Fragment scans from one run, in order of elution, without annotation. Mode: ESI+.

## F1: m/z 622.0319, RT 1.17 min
160.9875=8% | 164.9847=7% | 180.9786=6% | 244.9310=7% | 287.9447=7% | 293.0160=8% | 303.9753=7% | 327.9639=6% | 373.9747=8% | 400.3233=7% | 466.7543=7% | 526.2853=8% | 540.0084=16% | 622.0280=100%

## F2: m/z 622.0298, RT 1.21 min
101.9945=9% | 124.0709=11% | 254.9346=8% | 302.2069=13% | 333.7978=10% | 351.9550=12% | 413.9825=8% | 416.8780=12% | 433.3951=9% | 477.9887=9% | 524.2479=10% | 535.9571=11% | 541.0182=13% | 622.0219=100%

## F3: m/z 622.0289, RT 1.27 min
205.9607=6% | 323.2757=10% | 334.9442=8% | 338.8055=6% | 351.9627=7% | 372.3538=6% | 396.8484=12% | 476.8279=8% | 484.3640=6% | 492.7686=6% | 508.3940=8% | 540.9955=8% | 558.0080=8% | 622.0316=100%

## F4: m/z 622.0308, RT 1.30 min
125.9918=8% | 167.9388=10% | 195.9108=10% | 228.8421=11% | 248.9127=8% | 249.9001=9% | 254.9296=11% | 333.9543=8% | 368.3942=11% | 393.9804=8% | 454.9274=10% | 555.6903=9% | 558.0201=13% | 622.0302=100%

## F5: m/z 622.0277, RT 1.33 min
147.0503=12% | 223.9999=11% | 265.9412=12% | 267.0747=11% | 289.9435=10% | 300.9638=14% | 349.9663=9% | 362.8492=11% | 391.4400=9% | 428.4605=11% | 499.9031=9% | 539.9866=11% | 583.9500=16% | 622.0312=100%

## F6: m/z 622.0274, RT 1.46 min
185.9510=10% | 245.9402=16% | 250.9129=10% | 264.9261=12% | 269.9967=8% | 282.9848=8% | 287.9438=17% | 320.3640=11% | 337.9530=8% | 342.8991=9% | 351.9534=7% | 410.4257=8% | 479.2849=10% | 622.0309=100%

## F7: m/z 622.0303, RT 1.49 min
162.9600=8% | 206.9307=8% | 225.9246=9% | 250.9143=9% | 274.9283=9% | 291.9358=19% | 331.9585=9% | 336.9425=9% | 393.9779=9% | 407.7470=11% | 413.9803=9% | 420.2021=12% | 526.9489=8% | 622.0316=100%

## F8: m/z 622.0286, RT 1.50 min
145.0295=8% | 285.9586=8% | 287.9460=8% | 309.9500=8% | 311.9516=8% | 370.0600=8% | 393.9511=7% | 415.9706=7% | 437.8802=8% | 443.4144=9% | 447.1442=9% | 540.0016=13% | 558.0132=7% | 622.0291=100%

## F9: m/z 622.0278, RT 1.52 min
177.0660=11% | 243.9337=7% | 246.9689=7% | 267.9444=8% | 271.9785=8% | 309.9435=9% | 311.9467=9% | 316.8480=8% | 352.9706=8% | 455.9929=16% | 539.5732=10% | 540.0045=25% | 619.1077=8% | 622.0282=100%

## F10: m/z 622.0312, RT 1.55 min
190.9079=6% | 247.9341=6% | 269.9366=9% | 349.9615=6% | 424.8221=7% | 427.8248=8% | 479.4043=7% | 495.9898=6% | 524.5802=7% | 540.0165=13% | 558.0152=7% | 574.8409=11% | 585.1477=8% | 622.0326=100%

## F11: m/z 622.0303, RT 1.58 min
185.9368=17% | 242.9297=11% | 243.9489=12% | 274.9334=13% | 280.1462=13% | 340.8484=12% | 364.7060=14% | 376.9440=12% | 455.9698=12% | 475.9951=16% | 558.0163=12% | 564.2626=16% | 619.0875=12% | 622.0329=100%

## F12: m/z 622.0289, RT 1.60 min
169.0068=30% | 265.9359=25% | 286.9664=25% | 290.9284=26% | 293.9230=27% | 307.9567=46% | 323.0089=32% | 325.2028=26% | 351.9550=100% | 475.9875=49% | 478.0110=36% | 496.0485=36% | 527.4531=38% | 540.0026=38%

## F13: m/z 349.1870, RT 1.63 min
177.0547=33% | 232.9289=6% | 239.0898=7% | 285.0280=6% | 291.1236=5% | 300.9183=7% | 311.9535=4% | 330.2267=4% | 336.0567=7% | 339.8832=4% | 340.4228=7% | 343.0367=8% | 344.2190=5% | 349.1862=100%

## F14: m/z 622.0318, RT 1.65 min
165.0046=9% | 204.9723=9% | 245.9354=8% | 289.9442=8% | 311.1840=8% | 312.0126=11% | 318.2360=12% | 331.9554=10% | 333.9530=8% | 342.3560=10% | 393.9730=16% | 475.9932=11% | 485.2177=9% | 622.0305=100%

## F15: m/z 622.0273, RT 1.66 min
170.8905=8% | 206.9712=5% | 229.9952=7% | 246.9268=6% | 274.9272=6% | 289.9149=6% | 289.9496=7% | 341.2422=6% | 449.8735=7% | 475.9886=5% | 512.8456=6% | 540.0067=11% | 557.6307=6% | 622.0237=100%

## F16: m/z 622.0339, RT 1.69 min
145.0240=8% | 147.0632=10% | 227.1310=6% | 228.9200=13% | 243.9429=13% | 245.9401=11% | 289.9457=11% | 319.1500=8% | 373.0133=8% | 431.7206=6% | 489.5006=8% | 540.0012=13% | 558.3287=6% | 622.0280=100%

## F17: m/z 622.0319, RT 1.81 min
136.0614=11% | 167.9282=12% | 186.9588=11% | 198.9742=13% | 223.9410=16% | 228.9061=11% | 229.9288=11% | 238.8727=10% | 245.9325=9% | 358.9573=15% | 414.3103=10% | 476.7078=11% | 541.0186=9% | 622.0322=100%

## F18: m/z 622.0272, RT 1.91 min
105.0373=8% | 182.9631=8% | 209.9487=8% | 229.9243=7% | 268.8791=8% | 269.9432=10% | 337.9736=8% | 364.3139=8% | 462.4360=8% | 487.1166=7% | 545.8329=9% | 558.0314=14% | 564.2686=9% | 622.0300=100%

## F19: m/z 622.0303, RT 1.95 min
177.0603=7% | 204.9808=12% | 257.0754=8% | 329.9697=7% | 367.0867=8% | 369.9648=11% | 372.8641=8% | 377.1028=8% | 427.8518=13% | 487.1243=12% | 493.1814=9% | 533.8508=7% | 540.0134=16% | 622.0349=100%

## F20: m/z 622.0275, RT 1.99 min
169.9545=6% | 212.9100=6% | 303.0461=7% | 311.9420=6% | 337.0809=9% | 387.2885=10% | 413.9710=12% | 424.4796=7% | 475.9906=9% | 540.0318=8% | 567.6390=6% | 570.5957=8% | 613.6429=7% | 622.0336=100%

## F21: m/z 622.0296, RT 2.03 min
212.9282=11% | 232.9911=10% | 267.9388=13% | 330.9209=10% | 331.9562=9% | 394.7568=10% | 436.9260=13% | 446.0393=14% | 478.0293=13% | 484.1533=9% | 489.1236=9% | 558.0033=10% | 610.9779=10% | 622.0283=100%

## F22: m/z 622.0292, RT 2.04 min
227.9256=8% | 227.9606=8% | 239.9482=10% | 247.9968=11% | 269.9402=9% | 331.9545=13% | 339.3546=9% | 410.0937=15% | 445.1262=9% | 464.8998=9% | 476.0145=9% | 477.9943=14% | 540.0061=16% | 622.0343=100%

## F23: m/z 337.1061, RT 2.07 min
154.9322=4% | 177.0564=4% | 211.0091=4% | 221.9329=5% | 228.9425=6% | 236.0594=6% | 244.1171=5% | 280.9745=6% | 294.9745=5% | 320.1119=6% | 321.8792=7% | 325.3665=5% | 328.9392=4% | 337.1057=100%

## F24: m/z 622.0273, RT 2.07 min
247.9307=11% | 254.9908=10% | 274.9367=15% | 279.9859=14% | 292.9258=10% | 374.9380=10% | 393.9675=11% | 403.0313=14% | 412.9781=10% | 423.8591=14% | 453.9864=9% | 457.0481=12% | 506.1268=11% | 622.0254=100%

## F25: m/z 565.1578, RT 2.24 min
271.0630=19% | 283.0654=31% | 284.0721=32% | 285.0689=15% | 313.0674=47% | 314.0726=12% | 337.0696=16% | 343.0837=15% | 397.1144=12% | 415.1026=34% | 433.1188=50% | 434.1237=16% | 435.1114=12% | 565.1627=100%

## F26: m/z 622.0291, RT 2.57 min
103.9884=6% | 153.9642=8% | 205.8806=8% | 285.9504=6% | 309.9263=8% | 325.0691=5% | 351.9655=7% | 352.9468=5% | 393.9763=15% | 398.3480=5% | 502.8268=6% | 531.4582=7% | 540.0122=10% | 622.0297=100%

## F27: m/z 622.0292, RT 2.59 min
167.9691=8% | 172.0699=13% | 201.0544=7% | 208.9682=8% | 248.9350=9% | 262.0269=7% | 378.3792=8% | 413.9741=7% | 416.7825=7% | 513.8480=6% | 540.0187=6% | 572.0083=7% | 572.2904=8% | 622.0271=100%

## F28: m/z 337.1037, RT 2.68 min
205.0195=7% | 210.0199=7% | 214.9333=7% | 215.0455=7% | 264.9531=7% | 275.0379=7% | 283.1468=9% | 295.9902=10% | 309.0061=12% | 312.8104=7% | 314.9940=6% | 332.9116=7% | 335.1590=7% | 337.1052=100%

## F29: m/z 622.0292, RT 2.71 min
194.9068=11% | 201.0570=15% | 208.9248=12% | 225.9274=18% | 245.9334=11% | 269.9421=18% | 291.9416=11% | 382.0389=16% | 387.0414=17% | 412.3967=12% | 519.4072=14% | 539.9716=13% | 618.7707=14% | 622.0291=100%

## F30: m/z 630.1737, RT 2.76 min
129.0575=14% | 153.0182=34% | 154.0240=13% | 177.0545=26% | 303.0874=100% | 304.0930=25% | 419.0542=14% | 431.1448=20% | 449.1444=39% | 476.1147=82% | 477.1226=14% | 503.0925=16% | 611.1906=15% | 630.1700=64%

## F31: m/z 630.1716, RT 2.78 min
137.0544=25% | 153.0098=18% | 177.0540=41% | 233.0117=35% | 303.0848=100% | 304.1100=20% | 325.0659=29% | 335.9605=27% | 403.8079=19% | 449.1366=41% | 465.1386=18% | 473.5756=22% | 477.1208=20% | 630.1633=25%

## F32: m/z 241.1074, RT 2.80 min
93.0144=9% | 119.0850=10% | 124.0457=10% | 133.0886=12% | 140.0060=11% | 174.9900=9% | 181.0118=9% | 187.9554=8% | 197.9516=9% | 219.9753=13% | 227.9682=9% | 232.9600=9% | 237.0847=9% | 241.1055=100%

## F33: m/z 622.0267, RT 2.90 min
109.0643=7% | 125.9795=9% | 147.1312=6% | 213.0358=7% | 248.9039=10% | 290.9240=8% | 393.9813=12% | 413.9828=16% | 499.0082=7% | 522.8539=6% | 528.6356=7% | 539.9949=12% | 563.6759=7% | 622.0337=100%

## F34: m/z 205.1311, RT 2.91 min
86.0629=12% | 103.0167=9% | 131.9657=12% | 133.9298=10% | 142.0136=9% | 163.9761=11% | 169.0852=10% | 177.9907=13% | 179.1165=10% | 179.1466=9% | 185.9260=9% | 186.9736=13% | 191.0930=11% | 205.1337=100%

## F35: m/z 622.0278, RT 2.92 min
210.8929=13% | 227.9288=13% | 248.9872=12% | 305.3542=17% | 308.9416=12% | 317.0676=13% | 331.9590=11% | 383.0524=11% | 393.9744=19% | 396.1475=12% | 420.1047=10% | 479.0085=14% | 541.0215=10% | 622.0314=100%

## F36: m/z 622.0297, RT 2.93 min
183.9515=9% | 192.9483=9% | 228.9061=8% | 274.9749=11% | 317.0705=17% | 329.9702=8% | 414.8478=10% | 419.8048=8% | 477.9874=19% | 479.7411=7% | 490.7705=7% | 515.0328=12% | 540.0012=10% | 622.0252=100%

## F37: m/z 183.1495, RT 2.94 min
84.9627=9% | 97.9699=7% | 113.9660=9% | 140.0206=9% | 141.9246=11% | 141.9611=22% | 156.1368=100% | 157.1454=9% | 159.9698=29% | 161.9685=9% | 162.0731=8% | 174.9744=8% | 178.0263=8% | 183.1528=86%

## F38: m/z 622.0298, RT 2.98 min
185.9464=6% | 246.9240=4% | 317.0721=15% | 318.0731=7% | 351.9990=6% | 357.7589=5% | 377.9306=5% | 450.9447=5% | 477.9962=4% | 478.9702=5% | 564.0181=5% | 572.9045=6% | 602.8944=5% | 622.0288=100%

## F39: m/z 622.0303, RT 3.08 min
174.9168=7% | 200.8309=7% | 212.8991=7% | 241.9498=9% | 274.9302=11% | 374.1502=11% | 414.0220=8% | 424.0914=7% | 475.9981=9% | 477.9852=9% | 478.0028=9% | 498.2990=10% | 521.7634=10% | 622.0292=100%

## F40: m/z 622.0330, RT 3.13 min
190.9763=8% | 225.9321=7% | 245.9407=15% | 247.9222=11% | 289.9784=8% | 310.9574=8% | 351.9615=10% | 413.9926=8% | 416.9783=10% | 548.8895=9% | 550.8441=10% | 551.0659=10% | 618.4186=8% | 622.0305=100%

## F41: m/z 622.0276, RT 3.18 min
153.9835=9% | 188.9548=10% | 259.9167=10% | 290.9286=9% | 331.9518=12% | 415.9703=9% | 476.0202=11% | 513.3923=8% | 540.0008=9% | 558.5663=9% | 563.9879=9% | 613.5384=8% | 619.1207=8% | 622.0285=100%

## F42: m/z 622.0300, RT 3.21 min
125.9977=7% | 138.0171=9% | 229.9232=13% | 246.9187=9% | 247.9449=12% | 265.9439=7% | 271.9164=7% | 371.0137=9% | 393.9752=7% | 415.9737=12% | 441.9385=8% | 540.0096=10% | 596.3456=14% | 622.0344=100%

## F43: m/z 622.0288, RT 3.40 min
193.0824=8% | 221.0864=9% | 226.9179=10% | 227.1861=14% | 227.9349=9% | 266.0711=11% | 281.1776=9% | 284.0749=9% | 289.9453=15% | 475.9897=13% | 519.3510=9% | 520.8826=9% | 556.6356=9% | 622.0270=100%

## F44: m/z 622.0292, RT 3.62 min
169.1626=10% | 176.9308=13% | 191.9624=14% | 233.1546=13% | 254.9301=12% | 274.9354=14% | 287.9455=13% | 371.9101=11% | 393.9745=17% | 422.9864=12% | 454.4945=12% | 476.7978=12% | 477.9839=13% | 622.0373=100%

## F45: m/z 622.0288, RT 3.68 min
244.7272=7% | 247.9343=7% | 250.9097=11% | 393.9614=6% | 475.1656=5% | 477.0360=5% | 507.5915=5% | 534.3472=5% | 540.0094=10% | 543.4672=6% | 572.6041=5% | 579.1688=5% | 586.8951=7% | 622.0332=100%

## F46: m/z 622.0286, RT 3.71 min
191.9570=7% | 246.9074=6% | 311.0075=7% | 352.9627=7% | 390.0499=8% | 393.9729=8% | 412.9883=8% | 428.1197=8% | 462.6728=8% | 475.9995=6% | 477.9794=16% | 490.8316=6% | 540.0086=7% | 622.0314=100%

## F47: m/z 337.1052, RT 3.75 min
97.0299=7% | 151.0928=5% | 158.0118=5% | 177.0561=5% | 182.9710=12% | 219.9745=5% | 246.1550=7% | 256.7816=7% | 262.0125=7% | 265.0343=5% | 270.9970=5% | 281.0229=6% | 309.9186=7% | 337.1078=100%

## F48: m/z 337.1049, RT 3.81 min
140.0025=7% | 196.9045=11% | 203.9355=9% | 221.0526=7% | 237.9955=9% | 254.9594=9% | 256.9657=11% | 265.9624=9% | 287.9938=7% | 315.8532=7% | 318.2168=10% | 320.9889=8% | 327.9302=10% | 337.1032=100%

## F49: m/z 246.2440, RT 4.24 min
154.8699=9% | 158.0183=8% | 162.9718=8% | 164.0801=7% | 196.9640=9% | 202.9368=9% | 203.0497=7% | 205.0357=14% | 209.0579=7% | 216.0132=9% | 216.9940=8% | 227.1858=7% | 239.9793=7% | 246.2457=100%

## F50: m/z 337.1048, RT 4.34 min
191.1602=7% | 195.9996=9% | 243.0605=7% | 268.9099=8% | 283.8696=8% | 287.9991=8% | 288.0523=9% | 295.0555=7% | 300.8789=8% | 311.9190=7% | 313.2012=7% | 315.9014=9% | 325.9718=8% | 337.1061=100%

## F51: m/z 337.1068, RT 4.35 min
165.1311=10% | 203.0320=7% | 216.0235=7% | 248.0432=7% | 248.1516=7% | 249.0090=8% | 277.1404=15% | 278.1017=7% | 280.0379=9% | 291.9435=9% | 309.9001=8% | 317.8397=11% | 334.1071=12% | 337.1073=100%

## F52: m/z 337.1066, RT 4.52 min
177.0559=7% | 221.2376=6% | 239.1346=7% | 244.9356=7% | 267.0561=6% | 272.8911=8% | 273.0888=6% | 275.9581=11% | 279.0942=10% | 287.9672=6% | 298.9098=6% | 312.8901=6% | 333.9602=6% | 337.1063=100%

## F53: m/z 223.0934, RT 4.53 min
126.9239=9% | 140.9931=9% | 163.0257=13% | 163.9696=9% | 179.0982=12% | 193.0787=17% | 194.9700=12% | 195.1062=16% | 197.0069=10% | 199.0055=14% | 209.0615=13% | 212.0141=10% | 217.0103=10% | 223.0962=100%

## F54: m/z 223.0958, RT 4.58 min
105.0351=12% | 123.1264=10% | 129.0871=9% | 141.9613=13% | 145.0004=15% | 173.9612=8% | 177.0400=8% | 181.0504=9% | 182.9755=13% | 185.0695=9% | 195.0592=8% | 206.0972=9% | 217.8680=8% | 223.0972=100%

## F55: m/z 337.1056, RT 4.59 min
162.9774=8% | 201.8675=19% | 223.8216=9% | 233.9833=17% | 257.9244=13% | 268.0147=10% | 277.2258=16% | 279.0991=9% | 280.8234=13% | 296.9089=12% | 297.8430=8% | 302.0809=9% | 303.8865=12% | 337.1051=100%

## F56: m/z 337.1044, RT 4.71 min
112.0901=14% | 130.0796=9% | 135.0061=9% | 138.0523=15% | 140.0285=11% | 206.2059=12% | 239.9427=14% | 249.1065=9% | 249.1423=10% | 279.0936=15% | 298.1673=9% | 325.9860=12% | 335.1916=25% | 337.1060=100%

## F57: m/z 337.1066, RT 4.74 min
209.0713=10% | 210.0151=8% | 245.1906=10% | 248.0096=8% | 258.9155=6% | 276.1184=8% | 307.9565=12% | 309.0583=10% | 311.1787=7% | 326.9399=11% | 328.8766=4% | 337.1055=100%

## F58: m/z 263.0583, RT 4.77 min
97.9908=12% | 105.0305=11% | 117.9993=12% | 143.9958=11% | 161.9672=13% | 164.9706=16% | 168.9944=14% | 174.9634=10% | 201.0499=9% | 221.1161=12% | 230.9368=13% | 231.9834=13% | 242.9672=10% | 263.0584=100%

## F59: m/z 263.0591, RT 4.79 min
121.9639=7% | 143.0948=14% | 143.9928=10% | 150.0730=13% | 159.0133=10% | 205.0032=10% | 209.0297=12% | 213.1154=14% | 214.0044=12% | 223.0647=17% | 226.9960=11% | 251.0764=14% | 261.1074=8% | 263.0594=100%

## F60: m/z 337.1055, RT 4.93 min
151.9768=8% | 175.0350=4% | 177.0552=9% | 221.0094=7% | 233.0413=5% | 235.0274=5% | 293.0059=7% | 293.1132=12% | 299.8286=5% | 300.9316=6% | 311.8756=8% | 312.9091=6% | 333.9911=7% | 337.1048=100%

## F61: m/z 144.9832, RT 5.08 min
104.0093=7% | 121.9670=100% | 123.9617=9% | 125.9616=6% | 131.9652=38% | 144.9850=62%

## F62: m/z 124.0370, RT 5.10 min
81.9526=8% | 83.0604=11% | 114.9643=10% | 122.0576=8% | 124.0370=100%

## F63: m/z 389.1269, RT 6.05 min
163.0832=11% | 169.0024=11% | 227.0540=12% | 271.8340=8% | 288.0041=8% | 302.0548=15% | 306.0328=14% | 326.0521=8% | 341.0584=13% | 357.9864=9% | 359.0757=20% | 360.0914=16% | 361.0829=11% | 389.1258=100%

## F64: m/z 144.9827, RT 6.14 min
103.9603=5% | 121.9664=100% | 123.9632=7% | 131.9612=53% | 144.9804=52%

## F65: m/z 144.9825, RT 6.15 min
84.9600=10% | 85.0445=8% | 121.9669=100% | 131.9599=58% | 133.9588=7% | 144.9801=51%

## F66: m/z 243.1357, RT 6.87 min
84.9589=12% | 90.9499=11% | 91.0551=14% | 141.9699=13% | 152.9705=12% | 162.0087=16% | 165.0172=13% | 188.9638=13% | 195.9695=13% | 197.0116=12% | 213.9166=11% | 233.1532=12% | 240.9642=15% | 243.1351=100%

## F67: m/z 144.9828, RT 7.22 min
84.9551=8% | 121.9215=9% | 121.9667=100% | 123.9646=12% | 131.9613=28% | 133.9589=5% | 144.9847=70%

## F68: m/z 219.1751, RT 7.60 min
74.9477=7% | 105.0305=7% | 106.0344=6% | 139.0181=6% | 157.9330=6% | 159.9306=6% | 161.9462=6% | 164.9005=6% | 177.1590=10% | 179.0994=6% | 185.0885=6% | 198.1245=6% | 210.0318=8% | 219.1763=100%

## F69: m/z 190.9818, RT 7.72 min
97.9903=10% | 121.9746=9% | 131.0303=16% | 131.9580=14% | 149.9545=100% | 150.1082=9% | 150.9566=12% | 151.9506=17% | 159.0108=21% | 162.0047=9% | 167.9619=38% | 170.9878=12% | 175.7982=11% | 178.1075=15%

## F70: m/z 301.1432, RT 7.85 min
133.9269=13% | 165.9875=14% | 203.9715=13% | 205.0793=13% | 208.0771=12% | 222.0030=11% | 247.1249=15% | 253.1960=13% | 255.9095=18% | 263.2366=12% | 270.1741=20% | 283.1214=13% | 299.1479=22% | 301.1439=100%

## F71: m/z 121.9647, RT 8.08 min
88.9526=88% | 111.9371=44% | 113.9622=88% | 119.0426=100%

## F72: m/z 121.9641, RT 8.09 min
90.9336=6% | 98.9428=6% | 108.9414=6% | 110.0052=6% | 112.9647=7% | 121.9641=100%

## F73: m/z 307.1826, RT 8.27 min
107.0885=5% | 123.0466=5% | 125.9862=6% | 147.0533=6% | 161.1344=55% | 209.0139=5% | 211.0619=4% | 222.8577=5% | 230.0428=6% | 246.9924=4% | 248.0901=5% | 253.9190=5% | 302.1003=9% | 307.1843=100%

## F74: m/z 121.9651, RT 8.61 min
82.9263=4% | 96.9946=7% | 103.9443=3% | 108.9408=6% | 110.9245=3% | 111.9208=7% | 121.9639=100%

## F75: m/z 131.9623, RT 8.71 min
102.8899=5% | 103.9475=5% | 116.0078=6% | 117.9350=7% | 118.0338=7% | 121.9661=100% | 123.9589=9% | 131.9614=35%

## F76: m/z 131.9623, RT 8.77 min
105.9450=12% | 107.9428=15% | 113.9676=9% | 121.9358=7% | 121.9659=100% | 131.9634=72%

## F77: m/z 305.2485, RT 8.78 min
135.1175=49% | 149.1335=100% | 165.0193=49% | 168.9394=49% | 175.1498=43% | 203.9979=43% | 211.0644=43% | 243.9398=43% | 245.0178=42% | 249.1857=45% | 263.2086=49% | 270.8928=42% | 274.7232=58% | 283.2583=42%

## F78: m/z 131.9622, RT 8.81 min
88.1123=6% | 107.9448=10% | 109.9428=14% | 113.9765=11% | 121.9677=100% | 131.9620=29%

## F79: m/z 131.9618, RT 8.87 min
121.9334=11% | 121.9649=100% | 131.9642=24%

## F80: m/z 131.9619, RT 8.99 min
98.9416=9% | 102.8954=10% | 103.9567=7% | 107.9140=7% | 108.9376=5% | 109.0283=9% | 109.9384=4% | 121.9651=100% | 122.9709=8% | 123.9670=5% | 127.9505=6% | 131.9642=31%

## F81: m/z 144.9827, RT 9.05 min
121.9665=100% | 123.9639=8% | 131.9630=35% | 133.9585=5% | 144.9830=69%

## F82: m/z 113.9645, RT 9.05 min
81.9970=22% | 91.0010=100% | 91.9978=13% | 102.0110=29% | 103.0071=15% | 107.9875=30% | 113.9674=39%

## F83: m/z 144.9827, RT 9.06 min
121.9666=100% | 123.9657=9% | 131.9629=50% | 133.9581=4% | 144.9831=66%

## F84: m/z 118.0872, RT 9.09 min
76.9306=5% | 104.9415=7% | 107.9429=15% | 111.0098=8% | 118.0876=100%

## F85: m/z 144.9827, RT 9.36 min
121.9662=100% | 123.9638=6% | 131.9616=42% | 133.9606=4% | 144.9827=52%

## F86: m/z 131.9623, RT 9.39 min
103.9464=6% | 107.9424=6% | 121.9653=100% | 123.9625=5% | 127.9351=6% | 131.9621=30%

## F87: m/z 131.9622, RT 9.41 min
80.9304=6% | 103.9475=11% | 107.9408=5% | 109.9417=6% | 119.9429=9% | 121.9664=100% | 131.9627=42%

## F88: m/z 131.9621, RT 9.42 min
90.9066=5% | 103.9355=5% | 103.9565=13% | 105.9458=5% | 117.9408=12% | 121.9670=100% | 123.9632=9% | 131.9630=71%

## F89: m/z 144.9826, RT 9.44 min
121.9662=100% | 123.9648=12% | 131.9624=46% | 133.9603=7% | 144.9828=62%

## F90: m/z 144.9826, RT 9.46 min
121.9666=100% | 123.9653=7% | 131.9618=35% | 133.9599=6% | 144.9834=56%

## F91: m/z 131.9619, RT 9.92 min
103.9493=11% | 121.9660=100% | 123.9676=19% | 131.9612=93%

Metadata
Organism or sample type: Citrus sinensis
Mass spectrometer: maXis 4G
Preparation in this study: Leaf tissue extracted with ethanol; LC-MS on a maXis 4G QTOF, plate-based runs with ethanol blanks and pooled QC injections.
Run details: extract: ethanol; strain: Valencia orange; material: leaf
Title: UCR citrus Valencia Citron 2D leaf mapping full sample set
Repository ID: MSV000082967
